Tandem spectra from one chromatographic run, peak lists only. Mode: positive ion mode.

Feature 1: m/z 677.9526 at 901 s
99.079 ... 25
157.099 ... 24
183.999 ... 27
268.823 ... 23
324.906 ... 22
421.280 ... 23
450.292 ... 21
451.674 ... 23
467.339 ... 20
496.867 ... 22
541.252 ... 20
554.369 ... 24
554.866 ... 26
614.244 ... 21
656.437 ... 26
659.668 ... 22
661.500 ... 26
662.452 ... 25
663.169 ... 22
674.447 ... 27
674.955 ... 21
677.953 ... 100

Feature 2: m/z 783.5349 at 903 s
107.969 ... 10
108.082 ... 10
157.103 ... 10
206.150 ... 11
293.178 ... 10
362.920 ... 10
409.783 ... 10
467.300 ... 12
480.942 ... 10
497.732 ... 10
554.866 ... 11
724.816 ... 12
739.496 ... 11
759.964 ... 10
760.523 ... 10
761.759 ... 13
764.194 ... 12
764.852 ... 14
769.551 ... 10
779.545 ... 12
779.861 ... 30
783.533 ... 100

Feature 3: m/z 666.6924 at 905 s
158.966 ... 20
261.132 ... 13
274.920 ... 14
412.944 ... 12
417.762 ... 13
426.920 ... 17
453.800 ... 15
468.795 ... 13
500.236 ... 12
521.317 ... 14
532.348 ... 16
628.722 ... 13
640.448 ... 15
650.637 ... 17
652.176 ... 15
652.212 ... 17
656.448 ... 12
662.734 ... 15
662.939 ... 15
663.139 ... 15
663.190 ... 14
666.695 ... 100

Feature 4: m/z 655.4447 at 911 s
132.986 ... 14
135.015 ... 13
169.985 ... 12
182.964 ... 12
185.113 ... 13
204.995 ... 19
232.109 ... 14
241.048 ... 16
287.016 ... 15
322.870 ... 13
347.204 ... 14
349.113 ... 12
460.302 ... 14
496.344 ... 12
608.050 ... 15
628.398 ... 13
628.762 ... 12
638.808 ... 17
642.894 ... 12
652.594 ... 12
652.673 ... 17
655.439 ... 100

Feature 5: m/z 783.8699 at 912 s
186.133 ... 5
226.951 ... 5
331.180 ... 5
351.729 ... 5
371.877 ... 5
389.250 ... 7
410.755 ... 4
467.806 ... 5
479.904 ... 5
496.828 ... 6
532.840 ... 4
563.380 ... 6
698.480 ... 4
725.723 ... 4
739.526 ... 5
739.752 ... 5
740.003 ... 4
740.251 ... 5
764.177 ... 4
765.533 ... 5
779.539 ... 5
783.871 ... 100

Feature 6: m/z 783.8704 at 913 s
186.123 ... 5
226.955 ... 5
285.951 ... 4
439.291 ... 4
447.282 ... 4
466.295 ... 4
467.835 ... 4
554.360 ... 5
677.940 ... 5
703.696 ... 4
714.476 ... 4
732.769 ... 5
739.997 ... 5
751.011 ... 4
752.827 ... 5
759.109 ... 5
765.197 ... 5
765.277 ... 7
765.502 ... 6
765.770 ... 4
780.182 ... 5
783.870 ... 100

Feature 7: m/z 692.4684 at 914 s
158.965 ... 21
184.891 ... 26
218.924 ... 19
238.914 ... 22
354.991 ... 20
380.748 ... 19
391.236 ... 24
438.278 ... 19
488.307 ... 20
488.668 ... 21
497.320 ... 19
533.345 ... 22
533.856 ... 24
549.680 ... 21
622.033 ... 20
658.275 ... 36
677.951 ... 19
688.454 ... 26
688.739 ... 21
688.934 ... 20
689.739 ... 21
692.472 ... 100

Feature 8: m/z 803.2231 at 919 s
129.993 ... 11
216.918 ... 12
226.953 ... 18
362.938 ... 11
400.255 ... 13
466.308 ... 12
495.303 ... 13
565.110 ... 12
582.384 ... 12
702.969 ... 13
703.708 ... 11
745.827 ... 11
761.543 ... 11
762.008 ... 12
762.068 ... 11
762.255 ... 14
783.884 ... 18
784.543 ... 12
784.855 ... 12
787.578 ... 11
801.519 ... 13
803.218 ... 100

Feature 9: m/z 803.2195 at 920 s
186.128 ... 12
226.956 ... 18
302.206 ... 13
351.221 ... 15
352.737 ... 14
380.276 ... 12
418.988 ... 12
468.304 ... 16
583.404 ... 12
640.972 ... 12
743.714 ... 12
765.032 ... 13
779.539 ... 14
781.930 ... 12
783.749 ... 15
783.893 ... 15
784.551 ... 14
788.511 ... 12
795.555 ... 14
799.542 ... 14
801.541 ... 13
803.222 ... 100

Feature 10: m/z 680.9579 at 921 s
98.071 ... 32
175.040 ... 29
243.209 ... 23
284.845 ... 21
353.227 ... 20
396.937 ... 24
409.284 ... 22
410.993 ... 20
448.921 ... 21
519.347 ... 22
565.370 ... 21
638.109 ... 22
656.382 ... 21
666.670 ... 22
677.241 ... 24
677.702 ... 26
677.964 ... 49
678.211 ... 43
678.434 ... 34
678.476 ... 24
678.837 ... 24
680.960 ... 100

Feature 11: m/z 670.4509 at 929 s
176.061 ... 20
184.894 ... 22
217.939 ... 21
226.958 ... 40
228.121 ... 22
256.101 ... 20
290.971 ... 22
308.888 ... 22
351.224 ... 25
369.891 ... 20
380.229 ... 20
409.255 ... 25
473.988 ... 25
570.045 ... 29
612.415 ... 21
622.042 ... 22
646.936 ... 24
649.875 ... 27
655.945 ... 25
666.957 ... 23
667.286 ... 28
670.446 ... 100

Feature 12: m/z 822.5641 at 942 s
186.117 ... 12
317.834 ... 10
377.239 ... 12
409.759 ... 13
467.316 ... 10
516.995 ... 12
612.414 ... 12
670.464 ... 11
698.985 ... 13
703.723 ... 10
716.968 ... 11
776.763 ... 10
779.500 ... 12
779.539 ... 13
779.600 ... 12
788.628 ... 14
795.523 ... 10
803.224 ... 10
816.929 ... 11
817.629 ... 10
818.540 ... 12
822.563 ... 100

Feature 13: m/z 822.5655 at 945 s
123.111 ... 13
208.003 ... 13
233.169 ... 12
485.308 ... 13
525.866 ... 14
555.373 ... 18
606.397 ... 15
614.955 ... 13
708.811 ... 16
715.455 ... 13
773.023 ... 17
779.533 ... 12
779.783 ... 11
780.272 ... 17
783.522 ... 14
783.773 ... 13
803.040 ... 11
805.812 ... 12
820.311 ... 16
820.585 ... 16
821.058 ... 13
822.566 ... 100

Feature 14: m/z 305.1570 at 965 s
138.040 ... 10
151.010 ... 7
157.083 ... 5
171.024 ... 8
190.893 ... 8
193.246 ... 6
236.159 ... 5
243.144 ... 10
248.872 ... 7
276.116 ... 6
289.096 ... 9
303.147 ... 10
305.156 ... 100

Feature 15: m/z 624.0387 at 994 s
393.970 ... 4
413.974 ... 3
415.973 ... 2
455.987 ... 3
475.994 ... 2
477.990 ... 7
540.004 ... 15
558.016 ... 4
622.028 ... 100
624.033 ... 3

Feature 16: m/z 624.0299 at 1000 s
393.971 ... 3
455.986 ... 2
475.993 ... 2
477.989 ... 5
540.005 ... 11
541.008 ... 2
558.017 ... 4
622.029 ... 100
624.033 ... 3

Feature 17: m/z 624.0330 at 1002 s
393.971 ... 4
415.976 ... 2
455.988 ... 2
475.993 ... 3
477.988 ... 4
540.005 ... 14
558.017 ... 4
622.029 ... 100
624.032 ... 3

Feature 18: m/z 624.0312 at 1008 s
393.971 ... 4
455.988 ... 3
475.992 ... 3
477.988 ... 5
540.003 ... 14
541.007 ... 2
558.016 ... 5
622.029 ... 100
624.031 ... 2

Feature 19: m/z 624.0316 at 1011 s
393.971 ... 4
455.988 ... 3
475.991 ... 2
477.990 ... 5
540.004 ... 13
558.014 ... 4
622.028 ... 100
624.032 ... 2

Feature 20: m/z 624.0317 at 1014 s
393.970 ... 4
413.978 ... 2
415.970 ... 3
455.987 ... 4
475.991 ... 3
477.988 ... 6
540.003 ... 18
541.005 ... 2
558.015 ... 7
622.028 ... 100
624.030 ... 3

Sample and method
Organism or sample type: Mus musculus
Mass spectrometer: maXis
Preparation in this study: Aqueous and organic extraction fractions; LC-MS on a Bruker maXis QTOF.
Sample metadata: extract: aqueous
Dataset: Mouse dataset
Repository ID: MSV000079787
